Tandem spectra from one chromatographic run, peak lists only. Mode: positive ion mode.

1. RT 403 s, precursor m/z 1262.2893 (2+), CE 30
209.3136 : 136
229.9993 : 149
665.4529 : 999
666.4563 : 873
667.4647 : 204
789.4421 : 350
790.4537 : 325
848.5289 : 445
849.5237 : 410
942.7376 : 165
990.2932 : 165
2059.8608 : 178
2295.1372 : 183

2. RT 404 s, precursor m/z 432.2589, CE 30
59.4378 : 424
65.5633 : 366
66.1329 : 392
67.2573 : 407
88.1117 : 999
107.4747 : 451
148.3118 : 407
171.4914 : 418
341.1779 : 864

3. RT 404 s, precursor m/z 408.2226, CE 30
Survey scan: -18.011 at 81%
56.1289 : 978
65.2547 : 915
114.2330 : 852
182.6993 : 999
256.6596 : 810
286.1103 : 863

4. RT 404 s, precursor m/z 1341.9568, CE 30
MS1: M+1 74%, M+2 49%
184.0733 : 999
185.0771 : 97
185.1234 : 90
331.6558 : 91

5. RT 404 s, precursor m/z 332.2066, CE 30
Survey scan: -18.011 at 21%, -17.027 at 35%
89.0302 : 424
111.0443 : 513
132.0096 : 437
169.0863 : 999
235.2386 : 407

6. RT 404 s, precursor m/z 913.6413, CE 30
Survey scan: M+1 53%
151.1963 : 306
184.0742 : 999
620.8044 : 378
669.0417 : 314

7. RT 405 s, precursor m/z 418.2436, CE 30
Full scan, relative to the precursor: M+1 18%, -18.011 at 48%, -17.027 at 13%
97.0642 : 959
97.8986 : 999
103.0769 : 846
151.8567 : 748
176.0495 : 758
216.2650 : 787

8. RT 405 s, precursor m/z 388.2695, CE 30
53.9923 : 266
88.1121 : 999
96.8540 : 240
133.0243 : 297
227.9715 : 304
290.9961 : 305

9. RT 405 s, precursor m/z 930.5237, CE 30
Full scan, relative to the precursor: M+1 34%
146.9818 : 343
184.0737 : 538
348.6560 : 131
521.1163 : 177
665.4556 : 999
666.4783 : 160
789.4462 : 238
848.5245 : 212

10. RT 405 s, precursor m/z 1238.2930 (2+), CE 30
184.0733 : 999
457.3008 : 141
524.3168 : 236
626.3270 : 144
641.4581 : 246
665.4576 : 295
666.4568 : 226
849.5230 : 181

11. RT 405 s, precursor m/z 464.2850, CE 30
52.5206 : 894
54.9238 : 971
60.3440 : 999
93.7376 : 882
157.6245 : 980
219.2867 : 932

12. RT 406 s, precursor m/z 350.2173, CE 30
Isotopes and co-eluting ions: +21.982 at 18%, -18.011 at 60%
54.5839 : 909
60.0157 : 802
76.4565 : 847
122.2552 : 961
124.1253 : 999

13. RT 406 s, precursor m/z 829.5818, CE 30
184.0732 : 999
185.0766 : 302
186.0777 : 171

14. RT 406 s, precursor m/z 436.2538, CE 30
57.9472 : 241
149.0235 : 999
175.1752 : 222
182.0423 : 250

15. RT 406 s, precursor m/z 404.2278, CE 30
74.0266 : 450
77.9795 : 436
88.1121 : 999
114.0295 : 548

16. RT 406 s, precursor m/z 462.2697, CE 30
66.9311 : 900
119.1675 : 999
135.3369 : 897
151.6452 : 849

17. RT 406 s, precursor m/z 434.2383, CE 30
70.5215 : 498
88.1121 : 999
123.0809 : 724
180.0155 : 527

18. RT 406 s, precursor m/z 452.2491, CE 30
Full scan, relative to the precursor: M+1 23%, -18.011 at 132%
89.0599 : 999
111.9080 : 658
123.1176 : 724
137.1679 : 626

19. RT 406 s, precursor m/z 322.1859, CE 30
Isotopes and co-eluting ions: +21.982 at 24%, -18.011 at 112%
54.9753 : 934
68.9235 : 999

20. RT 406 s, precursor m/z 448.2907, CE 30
67.9179 : 354
88.1121 : 999
124.9209 : 375
203.0432 : 428
208.8095 : 345
209.8645 : 390

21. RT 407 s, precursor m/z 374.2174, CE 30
60.9319 : 592
87.0360 : 633
88.1119 : 999
111.8713 : 580
132.1738 : 612
149.1243 : 543
183.8392 : 585

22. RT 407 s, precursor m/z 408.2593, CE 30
52.0261 : 959
59.9326 : 900
99.0439 : 996
195.1224 : 999

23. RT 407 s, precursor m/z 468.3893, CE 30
50.6328 : 843
89.0595 : 993
105.1475 : 927
196.4937 : 865
297.8495 : 999
440.2222 : 859

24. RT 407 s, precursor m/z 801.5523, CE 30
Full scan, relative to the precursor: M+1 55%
184.0734 : 999
219.1742 : 236

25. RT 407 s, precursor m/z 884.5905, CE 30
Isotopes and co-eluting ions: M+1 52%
184.0732 : 999

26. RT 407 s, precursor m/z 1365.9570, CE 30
184.0738 : 999
208.1963 : 522
635.6788 : 557
1034.3651 : 509

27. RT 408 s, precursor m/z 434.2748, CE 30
50.0588 : 546
88.1123 : 999
116.9916 : 547
291.0599 : 525

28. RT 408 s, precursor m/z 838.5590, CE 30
146.9819 : 45
184.0730 : 999
185.0769 : 43
655.4623 : 71

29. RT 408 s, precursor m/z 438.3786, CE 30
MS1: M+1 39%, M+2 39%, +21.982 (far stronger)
89.0594 : 925
133.0859 : 999
160.8375 : 712
265.2973 : 682
329.2784 : 747

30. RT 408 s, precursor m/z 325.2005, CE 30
52.1361 : 723
59.4747 : 731
75.5613 : 789
85.8095 : 719
102.2487 : 855
109.1010 : 775
116.5725 : 749
185.9332 : 669
212.6787 : 811
244.6617 : 999

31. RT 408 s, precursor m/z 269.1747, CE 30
74.5462 : 905
151.3993 : 999

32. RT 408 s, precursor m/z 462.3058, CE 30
88.1119 : 999
90.9680 : 945
168.2042 : 846
338.9606 : 850

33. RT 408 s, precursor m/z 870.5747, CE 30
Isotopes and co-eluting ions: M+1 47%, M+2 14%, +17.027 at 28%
120.0791 : 175
129.0695 : 155
170.0579 : 375
184.0738 : 999
322.9851 : 179
359.2589 : 239
447.8839 : 183
643.4752 : 757
687.4865 : 259

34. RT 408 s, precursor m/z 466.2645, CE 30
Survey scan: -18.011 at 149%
114.6846 : 999
290.0968 : 861

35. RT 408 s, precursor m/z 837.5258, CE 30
146.9818 : 228
184.0731 : 999
185.0770 : 88
653.4598 : 132
654.4573 : 406

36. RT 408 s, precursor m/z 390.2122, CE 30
50.0699 : 90
53.9741 : 94
71.0855 : 94
149.0232 : 999

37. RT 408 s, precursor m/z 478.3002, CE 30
63.9606 : 219
88.1118 : 999
97.0653 : 335
99.0444 : 339
124.9331 : 220
161.1000 : 224
202.1076 : 295
226.9648 : 276
431.2786 : 239

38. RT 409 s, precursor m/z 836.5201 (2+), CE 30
184.0730 : 865
185.0772 : 43
631.4678 : 45
653.4520 : 999
654.4556 : 124
777.4453 : 334
836.5250 : 264

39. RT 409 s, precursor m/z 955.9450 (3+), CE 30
202.1076 : 189
216.1227 : 285
284.1864 : 112
285.1825 : 169
298.2006 : 61
385.2720 : 60
426.2775 : 59
485.2809 : 83
574.3741 : 60
618.4138 : 63
768.4666 : 73
817.5301 : 86
850.5500 : 59
868.5429 : 66
884.9110 : 59
955.9490 : 999
1335.8059 : 67
1548.9392 : 73

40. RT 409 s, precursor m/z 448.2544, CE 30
88.1121 : 999
127.9955 : 260
176.0346 : 324
242.8876 : 267

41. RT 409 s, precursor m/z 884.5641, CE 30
184.0732 : 999
826.5450 : 41

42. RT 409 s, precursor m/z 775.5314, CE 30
86.0960 : 50
146.9819 : 89
184.0524 : 61
184.0730 : 999
293.2093 : 63
355.0699 : 82
359.0296 : 48
592.4437 : 85
634.5129 : 58

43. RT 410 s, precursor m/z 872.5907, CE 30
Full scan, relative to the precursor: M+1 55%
184.0732 : 999
266.1568 : 41
462.0694 : 48

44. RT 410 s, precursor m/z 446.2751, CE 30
53.9389 : 383
78.0468 : 455
88.1122 : 999
102.1269 : 682
256.8681 : 450
372.2929 : 374

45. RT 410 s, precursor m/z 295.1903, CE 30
50.4709 : 985
58.8073 : 999
58.8632 : 933
66.6003 : 970

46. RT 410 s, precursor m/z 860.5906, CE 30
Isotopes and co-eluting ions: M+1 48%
184.0732 : 999
802.5439 : 45

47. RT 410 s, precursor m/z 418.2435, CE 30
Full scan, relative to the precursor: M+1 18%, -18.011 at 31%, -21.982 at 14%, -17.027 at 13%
79.3931 : 715
83.4366 : 874
88.1119 : 999
99.0439 : 766
105.8896 : 699
129.4323 : 898
140.2750 : 759
186.4730 : 717

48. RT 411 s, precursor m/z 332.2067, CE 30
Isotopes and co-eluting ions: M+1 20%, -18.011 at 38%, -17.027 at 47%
52.0213 : 565
53.9490 : 539
67.9342 : 552
79.0510 : 539
82.0028 : 627
88.1120 : 999
90.9338 : 574
91.9600 : 628
106.8916 : 611
111.8565 : 540
120.0341 : 565
159.7996 : 619
187.1339 : 702
201.0926 : 610
220.2679 : 571
226.8052 : 555
305.0087 : 546
324.3674 : 583

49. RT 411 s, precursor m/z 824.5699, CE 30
146.9816 : 574
184.0732 : 223
335.2579 : 48
619.4731 : 82
641.4539 : 999
642.4568 : 129
765.4459 : 213

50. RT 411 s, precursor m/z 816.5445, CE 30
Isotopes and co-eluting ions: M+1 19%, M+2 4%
86.0964 : 50
184.0732 : 999
185.0766 : 290
186.0777 : 162

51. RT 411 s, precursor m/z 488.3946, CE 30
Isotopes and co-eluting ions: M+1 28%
81.3201 : 612
81.8082 : 520
85.8591 : 533
88.1120 : 999
174.2385 : 556
296.3031 : 529

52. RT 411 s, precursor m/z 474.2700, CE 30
79.9401 : 758
88.1121 : 999
151.1087 : 801
325.1452 : 878
346.3629 : 740

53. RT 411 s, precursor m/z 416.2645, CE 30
51.8880 : 677
52.8921 : 692
58.2128 : 753
269.9118 : 999
289.6461 : 763
398.3136 : 733

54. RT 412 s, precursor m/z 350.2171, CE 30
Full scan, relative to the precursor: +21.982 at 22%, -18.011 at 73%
58.0536 : 890
66.0290 : 886
72.6753 : 857
80.2144 : 999
80.7779 : 908
81.3326 : 893
98.6611 : 907
123.0811 : 938
136.7486 : 842

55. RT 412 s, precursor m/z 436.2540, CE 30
80.5018 : 459
91.0901 : 445
149.0240 : 999
157.3853 : 403

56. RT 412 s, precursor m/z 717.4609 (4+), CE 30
202.1074 : 227
533.3375 : 287
664.1962 : 314
717.4598 : 999
895.2219 : 236
935.6848 : 195
2678.5610 : 271

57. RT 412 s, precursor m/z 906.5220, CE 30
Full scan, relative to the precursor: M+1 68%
146.9821 : 320
184.0731 : 365
333.8663 : 102
388.8119 : 104
488.4239 : 103
641.4517 : 999
765.4471 : 404
824.5225 : 311

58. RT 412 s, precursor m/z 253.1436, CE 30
58.9928 : 999
94.0907 : 813
107.9771 : 969

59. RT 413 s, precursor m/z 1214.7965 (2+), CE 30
184.0732 : 999
216.1310 : 82
222.2143 : 108
524.3141 : 155
641.4537 : 398
642.4595 : 112
802.5436 : 103
824.5132 : 190
964.9081 : 98
1591.5408 : 102
1798.2592 : 124
2283.8982 : 108

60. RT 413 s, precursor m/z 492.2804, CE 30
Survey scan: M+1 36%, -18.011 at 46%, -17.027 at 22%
60.8867 : 886
61.6432 : 843
62.8509 : 888
63.0277 : 780
418.3034 : 999

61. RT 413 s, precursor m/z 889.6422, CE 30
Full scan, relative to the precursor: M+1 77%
166.2078 : 134
184.0731 : 999
185.0770 : 131
192.8561 : 124
628.9904 : 144

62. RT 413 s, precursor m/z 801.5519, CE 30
184.0734 : 999

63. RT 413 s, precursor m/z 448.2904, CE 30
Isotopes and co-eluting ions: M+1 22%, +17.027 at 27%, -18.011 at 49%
61.5531 : 408
83.7485 : 427
87.7811 : 469
88.1120 : 999
101.0351 : 416
101.3011 : 420
135.4772 : 403

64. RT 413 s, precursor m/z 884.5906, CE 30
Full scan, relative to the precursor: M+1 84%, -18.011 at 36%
184.0732 : 999
233.1810 : 67
391.6870 : 68
500.3210 : 72
524.3139 : 136

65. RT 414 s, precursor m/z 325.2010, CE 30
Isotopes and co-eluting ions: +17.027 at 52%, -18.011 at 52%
69.5311 : 742
87.9894 : 728
93.7755 : 783
112.7098 : 765
182.3739 : 999

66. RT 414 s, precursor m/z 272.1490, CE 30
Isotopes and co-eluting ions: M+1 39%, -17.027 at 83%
62.9435 : 617
111.0441 : 923
113.0535 : 567
167.1065 : 999

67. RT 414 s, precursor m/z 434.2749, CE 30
78.1755 : 884
85.6562 : 694
88.1119 : 999
93.6477 : 894
156.0601 : 748
194.4046 : 712
231.3494 : 858
256.5604 : 762

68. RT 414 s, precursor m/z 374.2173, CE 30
51.1977 : 822
59.9126 : 832
133.4607 : 963
163.7641 : 999

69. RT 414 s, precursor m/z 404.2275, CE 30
75.8994 : 469
88.1117 : 999
213.1532 : 480
235.9464 : 471
352.9482 : 506

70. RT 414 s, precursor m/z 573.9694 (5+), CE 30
403.0174 : 887
417.7552 : 980
1236.5856 : 999

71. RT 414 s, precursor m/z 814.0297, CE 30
184.0734 : 999

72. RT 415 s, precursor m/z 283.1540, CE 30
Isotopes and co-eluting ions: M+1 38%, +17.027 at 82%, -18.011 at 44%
55.9533 : 860
89.0417 : 999
155.1051 : 894
206.0185 : 814

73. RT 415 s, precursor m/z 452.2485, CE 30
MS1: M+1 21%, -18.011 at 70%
60.4542 : 999
62.2015 : 879
76.6816 : 712
80.1780 : 797
89.0597 : 900
143.4009 : 803

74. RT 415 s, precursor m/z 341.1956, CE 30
60.3675 : 999
79.5113 : 895
99.6122 : 904
107.7554 : 925

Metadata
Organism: Caenorhabditis elegans
Acquired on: Thermo Orbitrap ID-X Tribrid
Medium: NGM plates with OP50, 51 mM NaCl
Time: day 1 adult
Genotype: wild type
Material: whole worms (day 1 adults)
Method: positive mode lipidomics, C18
Sample: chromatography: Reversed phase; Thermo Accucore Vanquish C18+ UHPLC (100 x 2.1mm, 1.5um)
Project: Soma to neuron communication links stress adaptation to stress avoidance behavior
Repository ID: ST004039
